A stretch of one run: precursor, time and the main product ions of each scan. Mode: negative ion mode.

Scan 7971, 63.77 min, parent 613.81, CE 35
245.080 Th / 158
306.199 Th / 282
329.169 Th / 299
438.916 Th / 257
445.291 Th / 383
483.242 Th / 983
509.445 Th / 142
513.216 Th / 135
523.408 Th / 157
529.135 Th / 502
542.526 Th / 161
550.456 Th / 571
566.753 Th / 242
567.863 Th / 96
578.439 Th / 549
593.546 Th / 272
595.373 Th / 999
596.861 Th / 78

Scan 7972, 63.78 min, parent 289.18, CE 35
271.171 Th / 999
273.068 Th / 41

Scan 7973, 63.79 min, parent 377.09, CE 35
161.083 Th / 281
175.004 Th / 193
179.146 Th / 274
193.942 Th / 70
211.237 Th / 174
245.166 Th / 106
287.162 Th / 74
289.034 Th / 81
296.249 Th / 112
297.219 Th / 237
307.298 Th / 102
313.392 Th / 112
314.962 Th / 64
316.388 Th / 57
325.392 Th / 95
331.074 Th / 524
339.145 Th / 71
341.222 Th / 369
357.299 Th / 112
358.392 Th / 302
359.338 Th / 999
360.959 Th / 67

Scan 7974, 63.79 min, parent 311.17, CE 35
156.935 Th / 76
170.001 Th / 62
183.040 Th / 702
184.111 Th / 231
196.980 Th / 65
199.085 Th / 48
208.886 Th / 52
243.213 Th / 52
247.208 Th / 95
249.119 Th / 99
249.920 Th / 40
265.224 Th / 90
267.083 Th / 144
276.244 Th / 76
293.159 Th / 999

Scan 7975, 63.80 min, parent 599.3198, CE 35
223.129 Th / 145
241.165 Th / 259
283.329 Th / 999
315.216 Th / 264
343.254 Th / 135
373.157 Th / 75
419.187 Th / 445
420.380 Th / 78
443.210 Th / 100
487.727 Th / 102
514.407 Th / 247
517.945 Th / 131
531.105 Th / 142
538.038 Th / 103
552.967 Th / 99
556.036 Th / 103
563.449 Th / 184
569.566 Th / 178
571.823 Th / 162
572.894 Th / 102
580.425 Th / 239
581.299 Th / 363

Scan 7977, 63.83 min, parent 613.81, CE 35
237.094 Th / 308
299.112 Th / 204
311.257 Th / 107
356.358 Th / 378
367.288 Th / 163
368.159 Th / 385
438.303 Th / 376
450.258 Th / 265
459.067 Th / 139
517.555 Th / 186
521.857 Th / 90
539.752 Th / 99
545.297 Th / 527
549.240 Th / 235
553.512 Th / 190
566.716 Th / 487
569.268 Th / 999
577.107 Th / 178
578.053 Th / 566
585.928 Th / 125
594.054 Th / 218
594.954 Th / 777

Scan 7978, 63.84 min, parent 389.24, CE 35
159.069 Th / 127
179.959 Th / 60
217.037 Th / 56
226.980 Th / 92
261.251 Th / 104
273.194 Th / 94
293.193 Th / 236
295.282 Th / 72
315.141 Th / 260
317.176 Th / 91
321.062 Th / 59
328.335 Th / 117
329.407 Th / 86
331.098 Th / 186
343.015 Th / 115
343.948 Th / 62
344.925 Th / 89
347.133 Th / 130
352.014 Th / 102
353.146 Th / 292
371.240 Th / 999
371.848 Th / 71

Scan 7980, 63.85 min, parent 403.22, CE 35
202.782 Th / 91
243.115 Th / 146
245.919 Th / 133
247.268 Th / 166
261.153 Th / 167
269.238 Th / 234
289.254 Th / 108
291.279 Th / 112
305.730 Th / 208
306.984 Th / 165
314.981 Th / 97
316.849 Th / 138
318.742 Th / 268
341.271 Th / 284
343.391 Th / 144
351.332 Th / 191
356.856 Th / 354
359.186 Th / 184
360.416 Th / 99
367.095 Th / 489
385.144 Th / 999
386.173 Th / 101

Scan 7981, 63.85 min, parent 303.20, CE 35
285.266 Th / 999
287.210 Th / 43

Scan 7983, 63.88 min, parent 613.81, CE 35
341.105 Th / 349
385.421 Th / 246
441.012 Th / 510
453.469 Th / 482
458.354 Th / 204
466.414 Th / 215
498.234 Th / 999
516.978 Th / 995
518.023 Th / 231
529.673 Th / 747
538.809 Th / 328
545.865 Th / 640
555.381 Th / 546
568.648 Th / 626
569.448 Th / 729
577.293 Th / 320
578.236 Th / 208
586.880 Th / 452
595.034 Th / 269
595.997 Th / 496
596.808 Th / 469
599.461 Th / 334

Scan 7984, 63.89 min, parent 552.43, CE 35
203.900 Th / 55
221.851 Th / 335
370.009 Th / 126
374.118 Th / 96
407.251 Th / 106
416.687 Th / 45
442.120 Th / 56
451.439 Th / 67
455.379 Th / 47
456.343 Th / 429
463.894 Th / 64
464.878 Th / 120
474.327 Th / 74
505.967 Th / 100
507.117 Th / 181
508.009 Th / 397
514.088 Th / 218
516.167 Th / 999
517.128 Th / 137
529.493 Th / 200
533.933 Th / 372
534.922 Th / 73

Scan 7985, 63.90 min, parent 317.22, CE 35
299.226 Th / 999

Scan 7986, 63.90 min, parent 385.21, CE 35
255.296 Th / 43
291.103 Th / 42
325.333 Th / 57
326.131 Th / 54
339.236 Th / 126
341.082 Th / 160
343.136 Th / 57
349.253 Th / 160
350.140 Th / 41
367.193 Th / 999

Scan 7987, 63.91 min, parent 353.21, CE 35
257.076 Th / 52
279.075 Th / 55
307.022 Th / 197
308.981 Th / 87
314.961 Th / 90
316.171 Th / 70
317.262 Th / 178
335.295 Th / 999
337.311 Th / 176

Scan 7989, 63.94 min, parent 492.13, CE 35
446.432 Th / 40
447.968 Th / 45
454.167 Th / 445
456.262 Th / 999

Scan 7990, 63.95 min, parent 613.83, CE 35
283.275 Th / 270
288.971 Th / 109
369.160 Th / 371
379.388 Th / 97
383.230 Th / 178
419.772 Th / 358
439.473 Th / 111
443.177 Th / 165
451.304 Th / 158
463.325 Th / 148
504.086 Th / 64
524.078 Th / 190
548.666 Th / 148
550.393 Th / 444
566.953 Th / 807
568.076 Th / 999
569.600 Th / 126
570.454 Th / 231
575.294 Th / 232
577.379 Th / 442
578.177 Th / 94

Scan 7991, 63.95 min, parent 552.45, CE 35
203.872 Th / 145
222.011 Th / 592
276.924 Th / 213
311.065 Th / 124
335.945 Th / 163
367.731 Th / 314
390.090 Th / 155
436.068 Th / 125
451.019 Th / 319
456.225 Th / 999
463.457 Th / 172
476.041 Th / 179
484.836 Th / 299
485.823 Th / 273
492.154 Th / 159
494.286 Th / 280
498.159 Th / 285
506.071 Th / 521
507.101 Th / 270
514.142 Th / 340
515.992 Th / 792
534.375 Th / 434

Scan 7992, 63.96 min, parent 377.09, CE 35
140.922 Th / 126
159.054 Th / 165
160.890 Th / 673
178.981 Th / 176
199.248 Th / 51
207.161 Th / 63
279.189 Th / 75
281.228 Th / 59
296.195 Th / 101
297.184 Th / 62
319.896 Th / 44
326.148 Th / 55
331.146 Th / 451
331.836 Th / 124
333.100 Th / 225
340.354 Th / 44
341.118 Th / 305
341.942 Th / 249
359.327 Th / 999
361.085 Th / 71
361.686 Th / 44
371.327 Th / 59

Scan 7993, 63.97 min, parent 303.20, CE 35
241.144 Th / 41
243.043 Th / 48
285.196 Th / 999

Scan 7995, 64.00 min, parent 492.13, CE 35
345.215 Th / 67
445.292 Th / 146
446.079 Th / 128
448.812 Th / 101
451.536 Th / 54
454.204 Th / 457
455.495 Th / 424
456.373 Th / 999
457.333 Th / 65
473.992 Th / 43
474.917 Th / 66
477.117 Th / 44

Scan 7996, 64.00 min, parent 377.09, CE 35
160.896 Th / 835
162.914 Th / 57
233.052 Th / 57
275.939 Th / 96
286.972 Th / 92
289.235 Th / 264
293.033 Th / 84
294.937 Th / 69
303.126 Th / 186
305.304 Th / 100
309.065 Th / 123
329.229 Th / 87
331.083 Th / 215
333.304 Th / 296
341.219 Th / 568
342.280 Th / 229
343.142 Th / 263
344.011 Th / 298
353.953 Th / 271
357.178 Th / 144
358.398 Th / 999
359.404 Th / 889

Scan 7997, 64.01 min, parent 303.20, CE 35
285.258 Th / 999

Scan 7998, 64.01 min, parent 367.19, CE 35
144.954 Th / 96
235.234 Th / 48
255.185 Th / 60
272.111 Th / 47
277.210 Th / 117
289.292 Th / 91
307.304 Th / 114
323.309 Th / 82
325.205 Th / 58
331.276 Th / 192
349.237 Th / 999
351.373 Th / 51

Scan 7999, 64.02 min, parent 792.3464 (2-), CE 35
289.981 Th / 117
306.458 Th / 68
307.318 Th / 218
517.978 Th / 385
632.396 Th / 106
658.300 Th / 240
674.610 Th / 253
707.697 Th / 372
717.561 Th / 106
738.607 Th / 91
745.604 Th / 289
747.002 Th / 166
754.288 Th / 62
756.237 Th / 45
762.969 Th / 247
987.621 Th / 103
1279.290 Th / 973
1294.682 Th / 999
1295.511 Th / 679

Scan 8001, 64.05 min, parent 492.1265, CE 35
401.923 Th / 56
433.013 Th / 59
445.546 Th / 56
446.369 Th / 100
454.279 Th / 492
456.348 Th / 999
473.932 Th / 60

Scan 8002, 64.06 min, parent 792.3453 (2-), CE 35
272.142 Th / 83
290.146 Th / 441
295.335 Th / 192
306.387 Th / 110
462.240 Th / 67
489.949 Th / 88
686.364 Th / 293
688.832 Th / 133
694.811 Th / 162
701.934 Th / 301
711.939 Th / 164
745.666 Th / 299
756.587 Th / 144
770.428 Th / 535
777.858 Th / 45
781.686 Th / 46
828.552 Th / 56
1278.639 Th / 111
1279.376 Th / 172
1294.650 Th / 999
1295.409 Th / 55

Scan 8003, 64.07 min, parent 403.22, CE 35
203.153 Th / 70
233.277 Th / 88
261.153 Th / 296
271.158 Th / 54
273.300 Th / 55
275.141 Th / 95
289.126 Th / 83
303.219 Th / 52
317.263 Th / 252
329.665 Th / 98
339.033 Th / 75
357.178 Th / 253
358.940 Th / 40
359.655 Th / 150
365.206 Th / 70
366.394 Th / 119
367.175 Th / 262
385.195 Th / 999
387.347 Th / 75
388.094 Th / 73
395.474 Th / 42
398.944 Th / 47

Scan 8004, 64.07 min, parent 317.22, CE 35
245.061 Th / 42
273.254 Th / 55
299.318 Th / 999

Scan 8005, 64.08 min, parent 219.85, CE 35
137.053 Th / 41
146.830 Th / 43
157.172 Th / 65
162.911 Th / 50
173.022 Th / 242
173.908 Th / 50
175.033 Th / 49
200.988 Th / 279
201.868 Th / 999
204.122 Th / 158
205.193 Th / 46

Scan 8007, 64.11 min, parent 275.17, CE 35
257.164 Th / 999

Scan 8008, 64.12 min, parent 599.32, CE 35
223.100 Th / 173
241.112 Th / 753
260.950 Th / 67
315.120 Th / 736
392.278 Th / 71
405.909 Th / 87
419.238 Th / 798
442.302 Th / 322
531.057 Th / 190
537.031 Th / 93
540.840 Th / 159
549.242 Th / 277
550.709 Th / 61
552.900 Th / 999
554.406 Th / 172
555.887 Th / 71
561.356 Th / 80
563.177 Th / 80
571.558 Th / 99
579.485 Th / 112
581.218 Th / 795
585.063 Th / 104

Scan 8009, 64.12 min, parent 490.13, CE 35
269.114 Th / 47
401.973 Th / 54
444.062 Th / 58
454.254 Th / 999
471.200 Th / 75

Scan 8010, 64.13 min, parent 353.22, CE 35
257.211 Th / 65
309.099 Th / 134
335.330 Th / 999
336.250 Th / 68
337.345 Th / 219

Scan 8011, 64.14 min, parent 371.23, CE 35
199.064 Th / 84
225.121 Th / 45
325.049 Th / 100
326.065 Th / 57
333.227 Th / 48
352.732 Th / 347
353.381 Th / 999
354.039 Th / 50
355.304 Th / 90

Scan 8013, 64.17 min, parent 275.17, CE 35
257.134 Th / 999

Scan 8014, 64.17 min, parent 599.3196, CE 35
223.095 Th / 399
241.041 Th / 752
269.135 Th / 437
315.217 Th / 753
343.113 Th / 549
354.329 Th / 215
387.424 Th / 999
419.309 Th / 682
435.087 Th / 390
470.110 Th / 247
473.332 Th / 719
487.131 Th / 468
535.242 Th / 594
539.532 Th / 387
541.109 Th / 709
550.019 Th / 410
553.295 Th / 527
555.534 Th / 620
576.441 Th / 799
581.133 Th / 875
581.988 Th / 328
584.683 Th / 723

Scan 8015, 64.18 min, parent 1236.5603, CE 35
613.247 Th / 248
929.523 Th / 999
1192.570 Th / 74
1200.596 Th / 196

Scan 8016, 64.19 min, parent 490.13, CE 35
443.728 Th / 49
454.182 Th / 999
455.090 Th / 57
467.767 Th / 43
472.239 Th / 143

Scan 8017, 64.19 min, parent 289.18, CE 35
271.176 Th / 999

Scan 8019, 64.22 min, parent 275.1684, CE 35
257.141 Th / 999
259.253 Th / 59

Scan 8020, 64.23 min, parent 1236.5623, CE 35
613.199 Th / 241
929.399 Th / 999

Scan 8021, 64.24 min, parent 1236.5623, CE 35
613.265 Th / 141
929.576 Th / 999
930.683 Th / 87
1192.632 Th / 144

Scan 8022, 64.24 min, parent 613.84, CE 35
246.089 Th / 226
269.129 Th / 325
326.107 Th / 90
386.457 Th / 120
403.961 Th / 157
453.757 Th / 190
455.666 Th / 203
465.147 Th / 99
485.538 Th / 112
514.168 Th / 173
523.302 Th / 211
533.674 Th / 149
537.874 Th / 119
539.194 Th / 323
545.146 Th / 275
550.270 Th / 108
562.348 Th / 179
567.092 Th / 120
577.291 Th / 91
583.914 Th / 104
595.079 Th / 999
596.760 Th / 288

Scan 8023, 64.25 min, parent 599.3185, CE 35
223.133 Th / 136
240.984 Th / 414
283.355 Th / 914
298.198 Th / 101
314.978 Th / 248
375.942 Th / 70
383.058 Th / 49
419.398 Th / 999
428.775 Th / 106
467.071 Th / 96
511.582 Th / 98
525.583 Th / 69
531.382 Th / 224
533.085 Th / 90
538.663 Th / 87
540.018 Th / 66
542.862 Th / 86
552.973 Th / 202
562.888 Th / 67
575.979 Th / 140
581.396 Th / 174
582.314 Th / 226

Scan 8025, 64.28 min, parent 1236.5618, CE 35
533.234 Th / 54
569.210 Th / 131
613.196 Th / 436
929.505 Th / 999
1192.577 Th / 151
1201.173 Th / 96

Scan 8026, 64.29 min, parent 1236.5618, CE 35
613.387 Th / 197
614.096 Th / 44
929.523 Th / 999
930.404 Th / 106
1192.486 Th / 82
1193.665 Th / 84

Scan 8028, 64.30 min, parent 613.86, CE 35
187.129 Th / 201
263.837 Th / 113
333.158 Th / 106
372.864 Th / 123
432.658 Th / 147
441.532 Th / 251
453.411 Th / 331
497.442 Th / 117
526.237 Th / 89
534.659 Th / 135
535.737 Th / 89
539.240 Th / 123
555.265 Th / 142
567.201 Th / 526
567.898 Th / 236
568.631 Th / 122
572.773 Th / 118
576.267 Th / 299
577.190 Th / 160
583.008 Th / 232
595.841 Th / 999
596.471 Th / 165

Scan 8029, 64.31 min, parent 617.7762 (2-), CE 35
306.145 Th / 479
307.260 Th / 175
314.045 Th / 104
417.354 Th / 91
499.960 Th / 68
525.021 Th / 384
534.357 Th / 174
544.218 Th / 188
549.164 Th / 212
553.690 Th / 125
554.297 Th / 74
557.265 Th / 67
559.656 Th / 75
561.199 Th / 343
565.299 Th / 280
571.613 Th / 195
572.269 Th / 405
572.998 Th / 99
573.759 Th / 141
594.236 Th / 367
599.251 Th / 146
929.352 Th / 999

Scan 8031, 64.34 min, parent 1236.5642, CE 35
551.089 Th / 60
568.948 Th / 55
613.316 Th / 156
929.389 Th / 999
930.425 Th / 283
1192.677 Th / 80
1213.489 Th / 142

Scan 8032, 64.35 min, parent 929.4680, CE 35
306.262 Th / 999
622.447 Th / 279
782.624 Th / 130
795.180 Th / 158
849.486 Th / 101
854.027 Th / 74
861.952 Th / 317
879.582 Th / 109
883.080 Th / 242

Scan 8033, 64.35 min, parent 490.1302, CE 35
430.239 Th / 83
443.514 Th / 52
454.273 Th / 999
455.230 Th / 85

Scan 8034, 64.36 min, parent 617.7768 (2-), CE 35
306.247 Th / 999
429.477 Th / 180
481.138 Th / 297
511.413 Th / 172
519.321 Th / 152
521.240 Th / 165
522.280 Th / 139
527.019 Th / 160
533.914 Th / 192
551.244 Th / 361
570.891 Th / 656
572.118 Th / 356
573.558 Th / 226
576.930 Th / 134
579.190 Th / 366
581.387 Th / 491
589.035 Th / 462
599.180 Th / 445
599.798 Th / 650
609.418 Th / 375
929.724 Th / 759
930.503 Th / 190

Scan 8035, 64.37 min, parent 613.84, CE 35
242.750 Th / 176
266.902 Th / 69
307.181 Th / 114
425.346 Th / 70
466.534 Th / 309
478.062 Th / 94
506.510 Th / 131
518.305 Th / 279
523.273 Th / 88
538.036 Th / 264
539.042 Th / 75
552.108 Th / 113
555.455 Th / 57
559.624 Th / 186
560.956 Th / 63
567.132 Th / 544
568.513 Th / 174
576.944 Th / 999
578.190 Th / 548
595.001 Th / 205
595.886 Th / 251
602.674 Th / 662

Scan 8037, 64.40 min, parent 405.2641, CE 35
182.946 Th / 43
206.953 Th / 40
219.236 Th / 97
221.259 Th / 47
271.242 Th / 125
287.265 Th / 49
289.167 Th / 405
307.170 Th / 48
325.406 Th / 116
341.366 Th / 147
343.395 Th / 999
351.394 Th / 98
359.160 Th / 369
361.323 Th / 839
362.690 Th / 80
369.385 Th / 515
387.333 Th / 246

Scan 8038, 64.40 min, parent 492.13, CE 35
406.089 Th / 60
445.229 Th / 150
446.023 Th / 80
454.262 Th / 599
455.248 Th / 214
456.226 Th / 999
474.113 Th / 94

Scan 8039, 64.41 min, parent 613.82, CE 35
317.149 Th / 197
369.335 Th / 187
428.332 Th / 231
467.280 Th / 180
480.027 Th / 174
481.080 Th / 345
510.254 Th / 166
511.142 Th / 307
517.249 Th / 178
523.411 Th / 608
538.981 Th / 999
539.587 Th / 337
541.418 Th / 254
545.147 Th / 336
555.131 Th / 340
566.974 Th / 140
569.088 Th / 156
570.884 Th / 297
577.166 Th / 312
578.245 Th / 258
593.547 Th / 526
594.919 Th / 925

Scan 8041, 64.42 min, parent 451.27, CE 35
194.938 Th / 78
260.967 Th / 96
282.018 Th / 65
313.304 Th / 96
315.002 Th / 173
325.339 Th / 62
339.407 Th / 89
362.115 Th / 73
367.233 Th / 44
397.053 Th / 199
405.245 Th / 999
406.994 Th / 157
413.338 Th / 148
414.110 Th / 262
415.302 Th / 534
416.155 Th / 182
433.044 Th / 313
433.805 Th / 41

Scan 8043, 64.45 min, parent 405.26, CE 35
231.066 Th / 53
251.208 Th / 97
271.231 Th / 96
287.235 Th / 60
289.246 Th / 327
320.984 Th / 41
325.384 Th / 54
343.364 Th / 802
359.181 Th / 319
361.355 Th / 999
369.322 Th / 254
370.241 Th / 60
387.342 Th / 148

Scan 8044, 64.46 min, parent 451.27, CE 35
224.136 Th / 96
263.965 Th / 85
295.222 Th / 48
360.994 Th / 60
368.009 Th / 41
379.013 Th / 45
381.159 Th / 65
393.189 Th / 45
403.757 Th / 119
405.212 Th / 999
407.329 Th / 147
408.896 Th / 175
415.432 Th / 177
416.444 Th / 62
421.111 Th / 215
432.928 Th / 298
433.857 Th / 73
434.672 Th / 74
441.831 Th / 83

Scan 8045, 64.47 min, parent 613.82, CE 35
307.973 Th / 220
331.060 Th / 199
332.948 Th / 244
339.973 Th / 166
347.385 Th / 128
355.163 Th / 172
391.999 Th / 149
417.153 Th / 409
488.973 Th / 469
495.018 Th / 224
525.303 Th / 112
540.994 Th / 155
551.301 Th / 260
567.365 Th / 208
568.194 Th / 999
569.118 Th / 420
569.776 Th / 201
576.429 Th / 393
577.300 Th / 203
593.758 Th / 537
595.010 Th / 236
595.850 Th / 719

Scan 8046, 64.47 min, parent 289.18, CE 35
271.292 Th / 999

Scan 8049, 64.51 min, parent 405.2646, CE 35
194.929 Th / 55
219.259 Th / 41
233.272 Th / 46
251.264 Th / 105
287.194 Th / 42
289.293 Th / 327
309.370 Th / 45
315.205 Th / 62
341.359 Th / 164
343.298 Th / 799
359.386 Th / 204
361.362 Th / 999
369.392 Th / 229
370.234 Th / 112
387.388 Th / 219

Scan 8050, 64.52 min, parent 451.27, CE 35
317.029 Th / 42
339.206 Th / 45
361.172 Th / 136
366.967 Th / 74
389.464 Th / 235
400.217 Th / 63
405.219 Th / 999
406.167 Th / 71
408.145 Th / 82
413.194 Th / 178
414.492 Th / 374
415.491 Th / 237
433.504 Th / 63

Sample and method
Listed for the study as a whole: food metagenome, blank sample
Acquired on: LTQ-FT (Thermo Fisher Scientific)
Run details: organism: food metagenome; food: Yogurt
Title: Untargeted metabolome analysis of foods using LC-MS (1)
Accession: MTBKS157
